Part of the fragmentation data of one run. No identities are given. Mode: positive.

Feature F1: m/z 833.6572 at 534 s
BEGIN PEAKS
184.0730 | 11%
690.6443 | 20%
691.6503 | 24%
692.6536 | 100%
END PEAKS

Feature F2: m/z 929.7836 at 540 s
BEGIN PEAKS
184.0733 | 6%
869.5870 | 4%
869.6169 | 9%
870.7021 | 8%
871.6981 | 100%
END PEAKS

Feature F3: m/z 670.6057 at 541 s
BEGIN PEAKS
383.3092 | 4%
397.3297 | 100%
551.5022 | 64%
END PEAKS

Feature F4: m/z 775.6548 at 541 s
BEGIN PEAKS
59.0651 | 9%
184.0695 | 28%
339.2998 | 10%
502.3642 | 19%
576.5086 | 5%
578.5289 | 15%
634.5872 | 49%
660.6013 | 25%
775.6460 | 100%
END PEAKS

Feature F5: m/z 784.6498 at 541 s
BEGIN PEAKS
184.0707 | 28%
264.2682 | 24%
390.2736 | 10%
392.2992 | 9%
395.3587 | 13%
463.3638 | 9%
463.3918 | 11%
517.4299 | 12%
551.5037 | 11%
573.4902 | 27%
579.5225 | 18%
586.5916 | 16%
599.5026 | 12%
601.5135 | 14%
604.6031 | 77%
622.6171 | 18%
766.6543 | 100%
767.6337 | 21%
END PEAKS

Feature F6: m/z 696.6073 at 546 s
BEGIN PEAKS
395.3163 | 3%
397.3315 | 25%
409.3293 | 5%
423.3468 | 32%
577.5182 | 37%
591.5330 | 6%
605.5502 | 1%
696.6133 | 100%
END PEAKS

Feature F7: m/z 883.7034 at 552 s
BEGIN PEAKS
184.0728 | 8%
711.6291 | 6%
835.6175 | 10%
872.7094 | 100%
873.7124 | 3%
883.6995 | 65%
END PEAKS

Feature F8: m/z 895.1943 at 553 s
BEGIN PEAKS
146.9813 | 9%
689.6436 | 24%
690.6450 | 3%
711.6262 | 78%
712.6284 | 12%
835.6177 | 100%
836.6213 | 24%
891.8354 | 4%
895.1940 | 33%
END PEAKS

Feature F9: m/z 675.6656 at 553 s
BEGIN PEAKS
360.3522 | 21%
640.6277 | 100%
658.6363 | 3%
675.6666 | 11%
END PEAKS

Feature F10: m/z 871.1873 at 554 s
BEGIN PEAKS
124.9993 | 3%
184.0724 | 100%
614.4894 | 3%
868.6694 | 3%
END PEAKS

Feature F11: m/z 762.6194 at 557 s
BEGIN PEAKS
184.0725 | 8%
263.2367 | 3%
463.3780 | 22%
465.3932 | 67%
489.3907 | 6%
491.4093 | 100%
517.4252 | 5%
519.4413 | 21%
521.4541 | 5%
545.4547 | 9%
547.4715 | 23%
573.4875 | 78%
575.5013 | 16%
601.5161 | 18%
680.6192 | 20%
745.6318 | 16%
END PEAKS

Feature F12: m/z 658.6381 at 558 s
BEGIN PEAKS
360.3524 | 12%
640.6277 | 100%
658.6456 | 44%
END PEAKS

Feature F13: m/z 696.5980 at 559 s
BEGIN PEAKS
339.2896 | 43%
397.3687 | 54%
661.6132 | 100%
679.6210 | 8%
END PEAKS

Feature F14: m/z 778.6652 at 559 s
BEGIN PEAKS
59.0608 | 4%
221.0451 | 7%
387.2921 | 2%
389.2999 | 4%
389.3179 | 2%
390.2729 | 3%
461.2906 | 5%
473.3257 | 11%
491.3445 | 3%
605.5610 | 2%
637.5679 | 1%
696.5688 | 2%
713.5687 | 3%
725.6016 | 4%
743.6206 | 35%
760.5925 | 3%
761.6432 | 7%
778.6648 | 100%
END PEAKS

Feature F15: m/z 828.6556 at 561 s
BEGIN PEAKS
151.1111 | 7%
184.0718 | 8%
264.2693 | 7%
529.3893 | 30%
531.4036 | 21%
573.4753 | 6%
575.4996 | 4%
601.5211 | 100%
630.6070 | 8%
630.6298 | 8%
648.6263 | 22%
666.6401 | 9%
687.6263 | 25%
768.5209 | 7%
769.4959 | 5%
793.6388 | 8%
810.6810 | 63%
811.6454 | 57%
END PEAKS

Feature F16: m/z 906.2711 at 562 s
BEGIN PEAKS
221.0808 | 2%
281.0495 | 3%
341.0203 | 4%
355.0701 | 9%
400.9897 | 1%
415.0437 | 2%
429.0892 | 14%
503.0977 | 2%
575.5015 | 1%
602.5291 | 1%
605.5345 | 1%
847.6753 | 1%
847.7153 | 2%
870.7705 | 11%
871.7886 | 1%
888.7730 | 2%
889.2425 | 2%
906.2610 | 100%
END PEAKS

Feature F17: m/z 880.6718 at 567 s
BEGIN PEAKS
549.4871 | 11%
551.4995 | 10%
563.5072 | 5%
565.5196 | 5%
577.5201 | 78%
581.4785 | 43%
589.5203 | 6%
607.4924 | 100%
609.5018 | 4%
697.6194 | 15%
821.6056 | 19%
837.6424 | 4%
845.6826 | 3%
863.6796 | 12%
863.7390 | 8%
END PEAKS

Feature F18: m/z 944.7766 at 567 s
BEGIN PEAKS
184.0727 | 5%
886.7259 | 100%
909.7925 | 13%
944.7858 | 84%
END PEAKS

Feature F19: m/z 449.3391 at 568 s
BEGIN PEAKS
59.0628 | 86%
222.9129 | 3%
227.1893 | 4%
449.3384 | 100%
END PEAKS

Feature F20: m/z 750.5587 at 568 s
BEGIN PEAKS
88.1122 | 8%
313.2729 | 12%
339.2910 | 11%
423.3478 | 7%
451.3797 | 15%
453.3957 | 14%
477.3945 | 27%
479.4063 | 7%
491.4119 | 4%
521.4473 | 4%
535.4746 | 4%
549.4891 | 15%
563.4999 | 7%
575.5049 | 13%
577.5192 | 54%
631.5685 | 12%
707.5016 | 5%
750.5485 | 100%
END PEAKS

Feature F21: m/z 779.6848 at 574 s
BEGIN PEAKS
59.0615 | 4%
221.0484 | 2%
461.2857 | 1%
473.3263 | 2%
474.3352 | 4%
482.4131 | 2%
505.3961 | 1%
506.4277 | 2%
552.5070 | 2%
577.5137 | 1%
578.5159 | 4%
592.5461 | 1%
606.5483 | 1%
638.5620 | 1%
744.6223 | 15%
762.6312 | 5%
769.6462 | 3%
779.6757 | 100%
END PEAKS

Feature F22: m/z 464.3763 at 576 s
BEGIN PEAKS
74.0975 | 100%
343.0227 | 5%
343.0369 | 14%
434.8259 | 5%
447.1167 | 58%
447.3465 | 5%
END PEAKS

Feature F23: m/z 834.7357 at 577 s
BEGIN PEAKS
88.1129 | 6%
549.4893 | 4%
561.4470 | 4%
575.5032 | 100%
577.5171 | 26%
603.5329 | 35%
817.6864 | 5%
END PEAKS

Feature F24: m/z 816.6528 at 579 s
BEGIN PEAKS
184.0734 | 6%
263.2372 | 6%
517.4266 | 18%
519.4406 | 100%
521.4575 | 16%
543.4409 | 5%
545.4567 | 86%
547.4728 | 12%
571.4735 | 14%
573.4877 | 80%
575.5029 | 21%
599.5042 | 52%
601.5188 | 17%
781.6720 | 7%
799.6816 | 47%
814.1036 | 4%
END PEAKS

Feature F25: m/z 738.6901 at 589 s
BEGIN PEAKS
264.2714 | 11%
339.2949 | 29%
439.4147 | 50%
558.5629 | 7%
577.4966 | 6%
623.5040 | 8%
703.6567 | 100%
721.6736 | 10%
738.6961 | 51%
END PEAKS

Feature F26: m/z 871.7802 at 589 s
BEGIN PEAKS
184.0733 | 19%
262.2246 | 4%
571.4669 | 10%
572.4742 | 33%
573.4807 | 65%
574.4871 | 78%
575.4937 | 56%
576.4965 | 44%
597.4852 | 7%
598.4888 | 30%
599.4941 | 57%
600.5002 | 58%
601.5090 | 12%
602.5103 | 13%
836.7131 | 12%
853.7191 | 5%
854.7240 | 100%
868.9649 | 6%
END PEAKS

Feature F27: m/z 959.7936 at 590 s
BEGIN PEAKS
59.0628 | 3%
184.0732 | 4%
872.7082 | 49%
874.7073 | 2%
899.6714 | 2%
900.7441 | 3%
901.7459 | 42%
959.8006 | 100%
END PEAKS

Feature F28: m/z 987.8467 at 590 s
BEGIN PEAKS
184.0736 | 4%
872.7106 | 12%
886.7269 | 5%
900.7413 | 100%
987.8345 | 23%
END PEAKS

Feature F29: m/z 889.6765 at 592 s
BEGIN PEAKS
88.0780 | 1%
88.1132 | 21%
89.1172 | 2%
184.0738 | 3%
185.0759 | 1%
547.4822 | 1%
576.5275 | 1%
577.5101 | 1%
578.5182 | 1%
590.5181 | 1%
601.5107 | 3%
602.5250 | 7%
604.5374 | 1%
630.5610 | 1%
704.6514 | 2%
872.7393 | 2%
886.9373 | 1%
889.6829 | 100%
END PEAKS

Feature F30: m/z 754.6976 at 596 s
BEGIN PEAKS
239.2383 | 1%
264.2720 | 2%
409.3826 | 2%
453.3954 | 2%
467.4024 | 8%
481.4247 | 46%
495.4403 | 21%
509.4568 | 22%
523.4675 | 6%
537.4869 | 15%
551.5048 | 9%
551.5276 | 1%
565.5183 | 6%
574.5750 | 2%
695.4896 | 2%
719.6609 | 2%
719.6827 | 2%
754.6939 | 100%
END PEAKS

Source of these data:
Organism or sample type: Mus musculus
Time: 16 weeks of age
Treatment: high-fat diet
Strain: C57BL/6
Material: sciatic nerve
Dataset: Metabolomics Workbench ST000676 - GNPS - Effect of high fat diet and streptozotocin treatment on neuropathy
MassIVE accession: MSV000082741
